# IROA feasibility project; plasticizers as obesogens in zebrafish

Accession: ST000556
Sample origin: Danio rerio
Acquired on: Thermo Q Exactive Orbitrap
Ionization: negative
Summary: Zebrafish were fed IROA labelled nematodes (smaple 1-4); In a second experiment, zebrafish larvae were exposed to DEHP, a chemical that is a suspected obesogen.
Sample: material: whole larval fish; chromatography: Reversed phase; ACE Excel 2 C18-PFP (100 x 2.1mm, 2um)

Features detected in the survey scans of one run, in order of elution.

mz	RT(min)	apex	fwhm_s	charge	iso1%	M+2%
314.102	10.89	2.6e4	2	-	-	-
613.224	10.89	2.6e4	2	-	-	-
350.068	10.89	2.3e4	1	-	-	-
551.255	10.89	1.4e5	2	1	26	-
326.127	10.89	7.3e4	3	-	-	-
376.070	10.89	4.0e4	3	-	-	-
84.081	10.89	1.2e5	2	-	-	-
804.383	10.89	3.3e4	1	-	-	-
350.099	10.89	2.5e4	3	-	-	-
316.120	10.89	2.2e4	3	-	-	-
730.383	10.90	2.5e4	2	-	-	-
496.073	10.90	2.2e4	3	-	-	-
428.086	10.90	5.8e4	4	1	13	-
356.086	10.90	3.5e4	2	-	-	-
315.117	10.90	1.4e5	4	-	-	-
434.101	10.90	5.5e4	4	-	-	-
431.229	10.90	5.4e4	2	-	-	-
304.158	10.90	2.3e4	1	-	-	-
92.025	10.91	4.6e4	5	-	-	-
114.990	10.91	3.1e4	32	-	-	-
187.134	10.92	2.3e4	2	-	-	-
85.004	10.92	1.0e5	16	-	-	-
140.986	10.92	5.9e4	83	-	-	-
309.170	10.94	2.2e4	2	1	13	-
196.025	10.95	6.6e4	14	1	14	-
154.991	10.95	2.1e4	3	-	-	-
197.963	10.96	2.6e4	30	-	-	-
365.210	10.96	2.3e4	2	1	23	40
397.221	10.97	1.0e5	2	1	23	2
271.192	10.97	3.7e4	3	1	18	-
170.944	10.98	2.3e4	30	-	-	-
301.166	10.98	4.0e4	3	1	22	-
104.954	10.99	5.4e4	31	-	-	-
92.025	11.00	4.2e4	2	1	10	-
119.947	11.00	3.2e4	30	-	-	-
329.177	11.00	3.3e4	2	1	26	-
90.998	11.00	2.2e4	5	-	-	-
361.140	11.00	2.2e4	2	1	20	-
85.004	11.01	9.7e4	2	-	-	-
251.126	11.01	4.6e4	2	1	14	-
310.930	11.02	5.0e4	30	-	-	-
92.025	11.03	4.2e4	1	-	-	-
378.919	11.03	3.8e4	29	-	-	-
431.229	11.04	1.9e4	3	-	-	-
152.035	11.05	1.9e4	4	-	-	-
446.906	11.06	1.9e4	29	-	-	-
304.914	11.06	2.5e4	30	-	-	-
176.960	11.07	2.4e4	31	-	-	-
439.247	11.07	2.8e4	4	-	-	-
450.279	11.08	2.3e4	4	1	24	-
293.139	11.08	5.2e4	6	1	20	-
90.998	11.08	2.2e4	7	-	-	-
397.221	11.09	9.7e4	2	1	21	-
365.210	11.09	2.3e4	2	1	18	34
403.270	11.09	2.1e4	4	1	36	-
88.988	11.10	2.2e4	12	-	-	-
449.277	11.10	1.0e5	4	-	-	-
256.191	11.10	2.2e4	2	-	-	-
299.186	11.10	1.9e4	6	1	19	-
241.145	11.11	2.1e4	3	-	-	-
215.164	11.12	3.8e4	2	1	17	-
179.071	11.13	4.8e4	4	-	-	-
180.079	11.13	3.4e4	3	-	-	-
90.998	11.13	2.3e4	17	-	-	-
213.149	11.13	8.3e4	3	1	14	-
92.025	11.15	4.7e4	5	-	-	-
384.936	11.15	3.3e4	29	-	-	-
307.130	11.15	3.7e4	2	1	17	-
92.025	11.16	4.6e4	2	-	-	-
275.037	11.16	2.3e4	3	-	-	-
240.059	11.17	1.1e5	2	-	-	-
223.028	11.17	5.8e4	2	-	-	-
241.055	11.17	5.3e4	3	1	15	-
285.065	11.17	3.6e4	3	1	22	14
112.989	11.18	5.3e4	15	-	-	-
301.166	11.18	3.8e4	3	1	19	-
139.999	11.19	2.4e4	2	-	-	-
85.004	11.19	9.8e4	6	-	-	-
356.132	11.19	4.8e4	3	1	17	-
197.021	11.19	3.4e4	8	-	-	-
190.928	11.20	1.2e5	83	-	-	-
92.025	11.20	5.1e4	3	-	-	-
238.931	11.20	3.1e4	29	-	-	-
281.002	11.20	2.8e4	7	-	-	-
136.863	11.21	3.6e4	31	-	-	-
237.075	11.22	6.7e4	3	1	12	-
125.097	11.22	4.7e4	3	1	5	-
299.186	11.22	7.2e4	3	1	19	-
211.134	11.22	3.0e4	3	-	-	-
353.233	11.23	3.1e4	2	1	20	-
232.914	11.26	1.9e4	30	-	-	-
109.041	11.26	1.9e4	16	-	-	-
351.217	11.27	3.9e4	3	1	25	-
227.129	11.28	1.1e5	3	1	15	-
287.186	11.30	3.2e4	4	-	-	-
171.066	11.31	1.1e5	3	1	10	-
356.132	11.31	4.9e4	2	1	18	-
146.939	11.31	9.4e4	83	-	-	-
199.097	11.31	3.1e4	4	1	8	-
188.951	11.32	1.0e5	3	1	9	68
187.134	11.32	3.4e4	3	-	-	-
144.962	11.33	2.2e4	3	-	-	-
221.082	11.35	1.0e5	3	1	13	-
229.144	11.35	1.9e4	3	-	-	-
185.118	11.36	2.1e4	3	-	-	-
452.921	11.37	2.5e4	29	-	-	-
248.960	11.38	1.2e5	30	-	-	-
316.947	11.38	6.1e4	30	-	-	-
306.918	11.38	2.8e4	29	-	-	-
146.966	11.39	3.2e4	12	-	-	-
85.004	11.40	1.1e5	28	-	-	-
129.976	11.40	7.8e4	30	-	-	-
112.999	11.40	5.2e4	6	-	-	-
135.971	11.40	4.1e4	30	-	-	-
127.015	11.40	2.3e4	31	-	-	-
120.057	11.40	2.1e4	82	-	-	-
468.087	11.41	4.1e4	1	-	-	-
152.035	11.41	2.9e4	5	-	-	-
390.069	11.41	2.1e4	1	-	-	-
170.871	11.41	2.0e4	2	-	-	-
462.070	11.41	4.5e4	1	-	-	-
348.166	11.41	3.2e4	3	-	-	-
687.211	11.41	2.5e4	1	-	-	-
92.025	11.42	6.9e4	17	-	-	-
619.222	11.42	8.6e4	3	-	-	-
832.333	11.42	7.8e4	2	1	34	-
160.842	11.42	6.8e4	3	-	-	-
384.082	11.42	2.9e4	3	-	-	-
149.994	11.42	2.5e4	83	-	-	-
293.139	11.43	1.4e5	2	-	-	-
264.574	11.43	8.6e4	1	-	-	-
360.110	11.43	7.4e4	2	-	-	-
263.682	11.43	6.7e4	1	-	-	-
620.230	11.43	5.8e4	2	-	-	-
613.207	11.43	8.0e4	2	-	-	-
310.129	11.43	3.5e4	3	-	-	-
118.066	11.43	6.7e4	2	-	-	-
395.085	11.43	3.7e4	3	-	-	-
162.839	11.44	6.1e4	3	-	-	-
410.053	11.44	2.0e4	3	-	-	-
349.102	11.44	1.2e5	3	-	-	-
98.995	11.44	6.6e4	2	-	-	-
164.072	11.44	2.5e4	2	-	-	-
215.010	11.44	6.3e4	2	-	-	-
287.185	11.44	5.5e4	1	-	-	-
916.371	11.45	1.2e5	1	1	55	-
190.323	11.45	9.4e4	1	-	-	-
92.007	11.45	9.1e4	4	-	-	-
264.571	11.45	3.6e4	1	-	-	-
340.114	11.45	3.0e4	3	-	-	-
229.422	11.46	6.9e4	2	-	-	-
401.111	11.46	1.2e5	2	-	-	-
955.384	11.46	1.1e5	2	1	59	-
100.003	11.46	8.2e4	2	-	-	-
130.065	11.46	7.4e4	2	-	-	-
228.696	11.46	7.2e4	2	-	-	-
303.682	11.46	6.4e4	2	-	-	-
302.578	11.46	5.3e4	2	-	-	-
658.233	11.46	5.2e4	1	-	-	-
399.122	11.46	5.9e4	2	1	18	-
691.227	11.46	4.7e4	2	-	-	-
93.008	11.46	4.4e4	6	-	-	-
388.112	11.47	9.0e4	3	-	-	-
349.140	11.47	7.9e4	2	-	-	-
341.109	11.47	6.6e4	2	-	-	-
116.050	11.47	4.4e4	1	-	-	-
449.065	11.47	3.5e4	2	-	-	-
363.091	11.47	7.4e4	3	-	-	-
176.936	11.47	2.2e4	27	-	-	-
687.219	11.47	2.2e4	1	-	-	-
232.070	11.47	2.1e4	2	-	-	-
402.116	11.47	2.0e4	2	-	-	-
697.247	11.47	5.4e4	1	1	59	-
765.235	11.47	2.3e4	1	-	-	-
121.030	11.48	2.5e4	55	-	-	-
429.080	11.48	2.3e4	2	-	-	-
507.094	11.48	4.2e4	2	1	31	-
501.079	11.48	3.8e4	2	-	-	-
155.108	11.49	2.7e4	3	-	-	-
248.981	11.49	5.8e4	5	-	-	-
237.116	11.49	2.1e4	2	-	-	-
112.989	11.49	4.7e4	2	-	-	-
87.008	11.49	3.0e4	114	-	-	-
127.015	11.49	2.0e4	138	-	-	-
294.985	11.49	1.9e4	5	-	-	-
146.961	11.50	5.4e4	48	-	-	-
196.025	11.50	2.7e4	63	-	-	-
83.036	11.50	1.9e4	21	-	-	-
112.999	11.50	5.5e4	7	-	-	-
158.978	11.50	5.2e4	54	1	15	-
100.961	11.50	1.9e4	16	-	-	-
164.927	11.51	7.7e4	50	-	-	-
265.142	11.52	3.4e4	2	1	18	-
89.024	11.53	2.8e4	64	-	-	-
249.113	11.53	1.9e4	3	1	12	-
211.134	11.54	2.0e4	3	1	14	-
310.930	11.55	4.8e4	53	-	-	-
221.118	11.55	2.0e4	2	-	-	-
112.989	11.56	4.0e4	7	-	-	-
164.957	11.56	3.7e4	124	-	-	-
